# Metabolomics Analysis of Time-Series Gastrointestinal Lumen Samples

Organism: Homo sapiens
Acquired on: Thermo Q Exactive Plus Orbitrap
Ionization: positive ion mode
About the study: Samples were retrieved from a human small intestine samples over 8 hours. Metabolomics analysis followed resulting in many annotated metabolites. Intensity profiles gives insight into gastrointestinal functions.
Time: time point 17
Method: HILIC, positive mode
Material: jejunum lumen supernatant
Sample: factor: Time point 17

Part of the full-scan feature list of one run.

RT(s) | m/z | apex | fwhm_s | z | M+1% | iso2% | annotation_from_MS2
150 | 83.061 | 5.4e6 | 2 | - | - | - |
153 | 83.061 | 5.6e6 | 2 | - | - | - |
154 | 158.027 | 6.8e6 | 12 | - | - | - |
154 | 141.001 | 2.6e6 | 90 | - | - | - |
154 | 83.061 | 5.8e6 | 3 | - | - | - |
157 | 83.061 | 5.5e6 | 3 | - | - | - |
160 | 88.076 | 2.9e6 | 1 | - | - | - |
161 | 130.159 | 3.4e7 | 3 | 1 | 0 | - |
161 | 131.163 | 3.0e6 | 3 | 1 | 4 | - |
161 | 88.076 | 3.0e6 | 1 | - | - | - |
162 | 83.061 | 5.5e6 | 4 | - | - | - |
162 | 96.045 | 5.2e6 | 4 | 1 | 6 | - |
163 | 158.027 | 6.3e6 | 3 | - | - | - |
165 | 83.061 | 5.4e6 | 3 | - | - | - |
165 | 96.045 | 2.7e6 | 3 | - | - | - |
165 | 88.076 | 3.1e6 | 9 | - | - | - |
167 | 83.061 | 5.6e6 | 2 | - | - | - |
173 | 61.040 | 6.7e6 | 1 | - | - | - |
173 | 88.076 | 3.1e6 | 4 | - | - | - |
176 | 61.040 | 1.3e8 | 3 | 1 | 0 | - |
177 | 121.072 | 3.9e6 | 4 | 1 | 3 | - |
178 | 83.061 | 5.8e6 | 10 | - | - | - |
179 | 61.040 | 1.3e8 | 4 | - | - | - |
182 | 88.076 | 3.2e6 | 7 | - | - | - |
183 | 83.061 | 5.8e6 | 7 | - | - | - |
188 | 83.061 | 5.6e6 | 4 | - | - | - |
190 | 158.027 | 7.0e6 | 39 | - | - | - |
190 | 88.076 | 3.0e6 | 3 | - | - | - |
192 | 83.061 | 5.7e6 | 2 | - | - | - |
194 | 83.061 | 5.9e6 | 2 | - | - | - |
194 | 431.394 | 3.1e6 | 4 | 1 | 26 | 4 |
197 | 83.061 | 5.8e6 | 5 | - | - | - |
200 | 150.143 | 4.4e7 | 6 | 1 | 8 | - |
200 | 88.076 | 3.1e6 | 4 | - | - | - |
201 | 100.076 | 9.8e6 | 12 | - | - | - |
201 | 88.076 | 3.1e6 | 8 | - | - | - |
206 | 403.362 | 2.8e6 | 5 | 1 | 26 | - |
207 | 83.061 | 6.2e6 | 3 | 1 | 5 | - |
209 | 83.061 | 6.6e6 | 4 | - | - | - |
213 | 122.097 | 8.7e6 | 2 | 1 | 8 | - | C8H12N+
213 | 83.061 | 2.7e6 | 2 | - | - | - |
217 | 220.119 | 5.4e6 | 6 | 1 | 11 | 1 | pantothenic acid, C9H17NO5 [M+H]+
219 | 88.076 | 3.1e6 | 4 | - | - | - |
219 | 83.061 | 5.5e6 | 8 | - | - | - |
220 | 88.076 | 2.9e6 | 3 | - | - | - |
223 | 100.076 | 9.8e6 | 82 | - | - | - |
223 | 102.128 | 6.5e6 | 2 | - | - | - | C6H16N+
226 | 88.076 | 3.1e6 | 5 | - | - | - |
227 | 102.128 | 1.7e7 | 8 | 1 | 7 | - | C6H16N+
227 | 88.076 | 3.0e6 | 2 | - | - | - |
229 | 158.027 | 7.0e6 | 29 | - | - | - |
229 | 141.001 | 2.6e6 | 30 | - | - | - |
235 | 448.307 | 5.1e7 | 12 | 1 | 29 | 5 | C26H42NO5+
235 | 493.365 | 9.5e6 | 15 | 1 | 32 | - |
239 | 470.289 | 2.7e6 | 19 | 1 | 26 | - | C26H41NNaO5+
239 | 88.076 | 3.2e6 | 2 | - | - | - |
240 | 158.027 | 6.7e6 | 5 | - | - | - |
241 | 102.128 | 2.8e6 | 4 | - | - | - | C6H16N+
244 | 88.076 | 3.2e6 | 6 | - | - | - |
254 | 88.076 | 3.3e6 | 11 | - | - | - |
261 | 88.076 | 3.2e6 | 5 | - | - | - |
261 | 83.061 | 5.8e6 | 5 | - | - | - |
266 | 83.061 | 5.8e6 | 3 | - | - | - |
267 | 88.076 | 3.2e6 | 2 | - | - | - |
268 | 88.076 | 3.3e6 | 4 | - | - | - |
268 | 466.300 | 3.5e6 | 4 | 1 | 30 | 4 | C26H44NO4S+
268 | 501.337 | 3.4e6 | 4 | 1 | 27 | 6 |
273 | 88.076 | 2.7e6 | 3 | - | - | - |
274 | 432.312 | 1.9e7 | 6 | 1 | 28 | 4 | C26H42NO4+
274 | 495.380 | 7.2e6 | 7 | 1 | 30 | 5 | C28H51N2O5+
274 | 414.301 | 3.2e6 | 6 | 1 | 32 | - | C26H40NO3+
276 | 88.076 | 3.2e6 | 4 | - | - | - |
278 | 83.061 | 6.3e6 | 5 | - | - | - |
278 | 466.300 | 3.1e6 | 3 | 1 | 29 | 3 | C26H44NO4S+
278 | 501.337 | 3.0e6 | 3 | 1 | 28 | 3 |
280 | 206.052 | 3.0e6 | 11 | - | - | - |
280 | 144.983 | 3.0e6 | 23 | - | - | - |
281 | 88.076 | 3.3e6 | 7 | - | - | - |
282 | 207.059 | 4.6e7 | 8 | 1 | 11 | 4 | C10H11N2OS+
282 | 225.070 | 3.7e6 | 8 | 1 | 10 | 5 | C10H13N2O2S+
283 | 141.001 | 2.7e6 | 43 | 1 | 7 | - |
284 | 144.983 | 2.9e6 | 10 | 1 | 5 | - |
285 | 83.061 | 6.8e6 | 13 | - | - | - |
285 | 88.076 | 3.3e6 | 6 | - | - | - |
285 | 291.237 | 8.4e6 | 4 | 1 | 16 | 2 |
287 | 118.065 | 3.0e6 | 5 | - | - | - |
287 | 94.065 | 4.5e6 | 4 | 1 | 7 | - | C6H8N+
289 | 88.076 | 3.2e6 | 14 | - | - | - |
290 | 74.097 | 1.7e7 | 2 | 1 | 5 | - |
290 | 286.275 | 4.7e6 | 2 | 1 | 18 | - | C17H36NO2+
290 | 94.065 | 2.9e6 | 3 | - | - | - | C6H8N+
290 | 472.304 | 3.0e6 | 8 | 1 | 30 | 7 |
292 | 91.054 | 4.5e6 | 3 | 1 | 5 | - |
292 | 105.070 | 2.9e6 | 2 | - | - | - |
292 | 432.285 | 2.8e6 | 5 | - | - | - |
293 | 467.349 | 9.2e7 | 5 | - | - | - | C26H47N2O5+
293 | 434.318 | 2.1e7 | 5 | 1 | 11 | 1 |
293 | 108.078 | 3.3e6 | 5 | - | - | - |
294 | 105.070 | 2.7e6 | 3 | 1 | 7 | - |
294 | 432.312 | 4.7e8 | 5 | 1 | 30 | - | C26H42NO4+
294 | 414.301 | 3.0e8 | 5 | 1 | 29 | 5 | C26H40NO3+
294 | 508.376 | 2.9e7 | 6 | 1 | 32 | 6 |
294 | 468.352 | 2.7e7 | 5 | 1 | 17 | 2 |
294 | 899.638 | 1.3e7 | 6 | - | - | - | C52H87N2O10+
294 | 108.076 | 4.9e6 | 5 | - | - | - |
294 | 103.573 | 3.2e6 | 5 | - | - | - |
295 | 118.065 | 3.3e6 | 13 | - | - | - |
296 | 100.076 | 8.2e6 | 5 | - | - | - |
296 | 122.097 | 6.6e6 | 4 | - | - | - | C8H12N+
296 | 83.061 | 4.5e6 | 7 | - | - | - |
299 | 450.322 | 5.4e8 | 5 | 1 | 29 | 5 | C26H44NO5+
299 | 112.578 | 6.1e6 | 5 | - | - | - |
299 | 112.581 | 3.9e6 | 5 | - | - | - |
301 | 286.202 | 2.7e6 | 4 | 1 | 19 | - | C15H28NO4+
303 | 495.381 | 9.6e6 | 5 | 1 | 31 | 6 | C28H51N2O5+
303 | 122.097 | 7.2e6 | 6 | 1 | 9 | - | C8H12N+
303 | 88.076 | 3.1e6 | 4 | - | - | - |
304 | 100.076 | 8.6e6 | 7 | - | - | - |
304 | 158.027 | 7.6e6 | 80 | - | - | - |
305 | 563.382 | 1.2e7 | 5 | 1 | 31 | 7 |
305 | 122.097 | 7.3e6 | 17 | - | - | - | C8H12N+
305 | 88.076 | 3.0e6 | 3 | - | - | - |
306 | 114.066 | 3.7e8 | 4 | 1 | 5 | - |
306 | 227.126 | 3.8e7 | 3 | 1 | 9 | - |
306 | 115.063 | 4.1e6 | 4 | 1 | 5 | 23 |
306 | 230.145 | 3.2e7 | 3 | 1 | 8 | - |
306 | 83.061 | 6.9e6 | 7 | - | - | - |
307 | 117.085 | 1.6e8 | 4 | 1 | 0 | - |
307 | 233.163 | 7.6e6 | 3 | 1 | 8 | - |
307 | 118.089 | 6.0e6 | 4 | 1 | 7 | - |
307 | 566.401 | 3.4e6 | 5 | 1 | 34 | - |
308 | 115.070 | 9.1e6 | 2 | - | - | - |
308 | 118.065 | 3.3e6 | 17 | - | - | - |
309 | 83.061 | 6.9e6 | 11 | - | - | - |
309 | 102.128 | 2.7e6 | 18 | 1 | 8 | - | C6H16N+
310 | 88.076 | 3.2e6 | 8 | - | - | - |
310 | 508.363 | 4.3e6 | 3 | 1 | 32 | 5 |
310 | 553.422 | 3.8e6 | 3 | 1 | 33 | 8 | C31H57N2O6+
310 | 525.391 | 3.2e6 | 3 | 1 | 29 | 5 | C29H53N2O6+
313 | 498.289 | 1.1e7 | 4 | 1 | 31 | 4 |
316 | 88.076 | 3.0e6 | 2 | - | - | - |
318 | 86.097 | 9.6e6 | 3 | 1 | 5 | - |
319 | 495.380 | 9.0e6 | 12 | 1 | 34 | 5 | C28H51N2O5+
319 | 88.076 | 3.2e6 | 2 | 1 | 5 | - |
319 | 104.107 | 5.2e7 | 1 | 1 | 2 | - | C5H14NO [M]+
321 | 113.164 | 8.2e7 | 4 | 1 | 4 | - |
321 | 482.295 | 4.0e6 | 3 | 1 | 29 | - |
321 | 464.284 | 3.5e6 | 3 | 1 | 27 | - |
321 | 416.317 | 2.2e7 | 3 | 1 | 28 | 5 | C26H42NO3+
321 | 118.065 | 3.4e6 | 5 | - | - | - |
321 | 104.107 | 2.7e8 | 4 | 1 | 0 | - | C5H14NO [M]+
321 | 105.111 | 1.4e7 | 4 | 1 | 2 | - |
322 | 108.132 | 6.0e6 | 3 | 1 | 4 | - |
322 | 88.076 | 3.1e6 | 3 | - | - | - |
322 | 83.061 | 5.2e6 | 9 | - | - | - |
322 | 122.097 | 5.1e6 | 3 | - | - | - | C8H12N+
323 | 158.027 | 7.0e6 | 2 | - | - | - |
324 | 105.111 | 6.0e6 | 2 | - | - | - |
325 | 158.027 | 7.3e6 | 9 | - | - | - |
326 | 568.341 | 7.7e6 | 2 | 1 | 32 | - |
326 | 118.065 | 3.1e6 | 10 | - | - | - |
327 | 544.341 | 2.1e7 | 2 | 1 | 32 | - |
327 | 88.076 | 3.0e6 | 7 | - | - | - |
328 | 546.357 | 4.3e6 | 2 | 1 | 29 | 5 |
328 | 522.357 | 1.9e7 | 2 | 1 | 27 | 4 | C26H53NO7P+
328 | 72.081 | 6.8e6 | 2 | 1 | 5 | - |
329 | 542.325 | 3.8e6 | 2 | 1 | 30 | - |
329 | 88.076 | 2.9e6 | 6 | - | - | - |
329 | 72.081 | 7.9e6 | 2 | 1 | 5 | - |
330 | 246.171 | 1.6e7 | 3 | 1 | 12 | 1 |
330 | 520.341 | 6.9e7 | 2 | 1 | 29 | - | LPC 18:2, C26H50NO7P [M+H]+
331 | 496.341 | 1.5e7 | 2 | 1 | 25 | 6 | C24H51NO7P+
331 | 595.351 | 3.0e6 | 5 | 1 | 35 | 9 |
332 | 517.332 | 1.9e8 | 3 | 1 | 30 | 4 |
332 | 464.284 | 1.6e8 | 3 | 1 | 29 | 3 |
332 | 482.295 | 7.9e7 | 3 | 1 | 29 | 3 |
332 | 500.305 | 1.4e8 | 3 | 1 | 29 | 3 |
333 | 494.325 | 3.7e6 | 3 | 1 | 33 | - |
333 | 524.372 | 8.6e7 | 2 | 1 | 29 | 5 | LPC 18:0, C26H54NO7P [M+H]+
333 | 544.341 | 4.7e6 | 2 | 1 | 25 | - |
334 | 522.357 | 8.0e7 | 2 | 1 | 28 | - | LPC 18:1, C26H52NO7P [M+H]+
334 | 122.097 | 4.0e6 | 6 | - | - | - | C8H12N+
335 | 158.027 | 6.2e6 | 5 | - | - | - |
335 | 510.357 | 4.1e7 | 2 | 1 | 27 | 5 |
336 | 88.076 | 2.9e6 | 6 | - | - | - |
336 | 520.341 | 2.6e7 | 2 | 1 | 29 | - | LPC 18:2, C26H50NO7P [M+H]+
337 | 124.083 | 4.1e6 | 1 | - | - | - |
337 | 496.341 | 5.0e8 | 2 | 1 | 27 | 5 |
337 | 124.086 | 3.5e6 | 2 | - | - | - |
337 | 554.394 | 5.4e6 | 2 | 1 | 30 | 5 |
338 | 518.322 | 3.9e6 | 2 | 1 | 28 | - | C24H50NNaO7P+
338 | 85.132 | 2.0e7 | 2 | - | - | - |
339 | 494.325 | 4.7e7 | 2 | 1 | 26 | - |
339 | 85.132 | 3.0e7 | 4 | 1 | 2 | - |
339 | 575.374 | 2.5e7 | 2 | 1 | 32 | 5 | C29H55N2O7S+
339 | 482.325 | 1.2e7 | 2 | 1 | 27 | 5 |
339 | 558.347 | 4.2e6 | 2 | 1 | 37 | - | C29H52NO7S+
339 | 540.337 | 4.0e6 | 2 | 1 | 32 | 6 | C29H50NO6S+
339 | 522.326 | 3.6e6 | 2 | 1 | 33 | - |
341 | 76.076 | 5.4e6 | 1 | - | - | - |
